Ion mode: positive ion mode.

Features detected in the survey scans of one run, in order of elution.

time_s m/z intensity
687 482.316 3.2e1
687 546.196 1.2e1
688 470.234 5.1e1
688 337.268 3.9e1
688 141.956 3.7e1
688 528.232 2.4e1
688 534.207 2.3e1
689 471.148 5.1e1
689 259.208 4.6e1
689 293.208 3.6e1
689 467.124 2.7e1
689 410.195 2.7e1
689 577.205 2.6e1
689 532.216 1.9e1
689 985.562 6.7e1
689 527.243 5.9e1
689 505.249 5.7e1
689 275.200 5.6e1
689 471.140 5.2e1
689 955.580 4.6e1
689 1069.424 1.2e1
690 1011.516 5.3e1
690 563.175 3.6e1
690 559.172 3.2e1
690 562.180 1.8e1
690 565.165 1.5e1
690 1064.427 1.5e1
690 1068.446 1.3e1
690 558.172 3.3e1
691 529.248 6.5e1
691 1026.604 4.5e1
691 1013.521 2.9e1
691 527.762 1.2e1
691 488.241 6.2e1
691 997.618 5.2e1
691 1039.652 4.9e1
691 130.971 2.0e1
692 412.208 6.2e1
692 287.631 4.6e1
692 1025.574 2.5e1
692 141.000 1.3e1
692 559.180 1.6e1
692 104.106 1.4e1
693 580.283 3.0e1
693 278.626 2.6e1
693 547.288 3.1e1
693 186.963 2.9e1
693 288.133 1.5e1
693 523.530 1.1e1
694 288.626 3.5e1
694 633.198 4.3e1
694 453.247 2.6e1
694 546.783 2.5e1
695 580.275 7.1e1
695 423.273 6.5e1
695 561.253 2.7e1
695 115.964 2.1e1
695 545.775 4.3e1
695 620.263 1.3e1
696 405.261 6.5e1
696 571.233 5.5e1
696 544.773 5.0e1
696 635.205 4.7e1
696 542.775 4.0e1
696 287.122 2.4e1
696 572.252 2.3e1
696 534.329 4.2e1
696 1149.496 2.7e1
696 799.422 2.6e1
696 581.274 2.2e1
696 601.245 1.9e1
696 130.967 1.8e1
696 802.441 1.7e1
696 113.017 1.2e1
696 565.215 1.1e1
697 569.235 7.1e1
697 800.934 5.4e1
697 635.193 4.5e1
697 571.241 4.2e1
697 158.002 1.5e1
697 461.135 1.4e1
697 515.315 6.8e1
697 511.246 2.8e1
698 286.124 3.4e1
698 309.205 3.1e1
698 115.969 1.8e1
698 110.017 2.7e1
699 140.997 1.7e1
700 677.364 1.1e1
700 598.300 5.4e1
700 313.278 2.3e1
700 143.960 2.3e1
701 100.507 2.8e1
701 356.158 1.5e1
701 1193.608 1.2e1
701 650.203 2.7e1
701 113.015 1.9e1
703 520.340 3.3e1
703 110.017 2.9e1
704 130.969 2.1e1
705 520.332 3.6e1
705 143.964 2.4e1
705 101.072 1.2e1
705 128.949 2.5e1
705 158.000 2.5e1
706 113.019 2.0e1
706 140.998 1.9e1
706 111.980 1.5e1
706 478.290 2.6e1
707 158.963 6.4e1
707 165.986 1.3e1
707 100.011 1.3e1
708 280.239 3.7e1
708 243.885 1.3e1
708 454.290 7.2e1
708 128.953 2.5e1
708 130.008 1.5e1
708 904.524 1.5e1
708 117.960 1.3e1
708 333.144 1.2e1
710 115.966 2.6e1
711 748.545 1.7e1
711 156.988 1.2e1
712 507.278 5.2e1
713 337.268 2.0e1
713 140.998 1.9e1
713 561.179 1.6e1
713 186.959 3.5e1
713 145.960 1.6e1
713 491.263 1.1e1
714 471.245 6.0e1
714 507.268 6.7e1
714 529.249 2.7e1
715 486.143 1.9e1
715 469.153 1.6e1
716 111.520 3.4e1
716 455.215 3.1e1
716 130.966 2.1e1
716 415.223 5.7e1
716 184.987 3.2e1
716 616.464 3.1e1
716 660.484 2.8e1
717 261.222 5.4e1
717 865.454 2.5e1
717 617.452 1.8e1
718 143.962 3.5e1
718 128.954 2.3e1
718 112.517 2.1e1
718 503.355 1.3e1
718 573.445 2.3e1
719 572.432 7.0e1
719 394.346 1.2e1
719 542.418 3.2e1
719 577.385 2.4e1
719 128.948 1.9e1
719 534.363 1.5e1
719 600.456 1.5e1
720 241.888 1.5e1
720 556.444 1.8e1
721 498.396 5.8e1
721 533.368 4.0e1
721 511.380 3.1e1
721 113.011 1.3e1
721 442.358 1.3e1
722 139.988 6.0e1
722 485.391 5.1e1
722 703.388 1.9e1
722 486.385 1.2e1
722 482.407 1.2e1
723 356.149 2.2e1
724 469.397 2.4e1
724 151.098 1.7e1
725 459.326 2.5e1
726 111.519 2.9e1
726 140.996 2.2e1
726 182.957 1.5e1
726 113.017 1.9e1
727 476.295 1.2e1
728 113.964 4.3e1
728 394.352 3.3e1
728 337.282 2.2e1
729 415.299 4.2e1
729 350.311 3.7e1
729 100.013 1.4e1
730 598.278 2.8e1
730 128.953 2.6e1
730 416.306 1.4e1
731 597.299 5.9e1
731 518.324 4.0e1
731 297.142 2.8e1
731 595.252 2.1e1
731 117.958 1.3e1
731 580.301 4.3e1
731 262.144 3.4e1
731 498.025 1.5e1
732 349.296 4.7e1
732 518.315 2.7e1
732 679.419 2.1e1
733 480.307 7.3e1
733 138.981 1.3e1
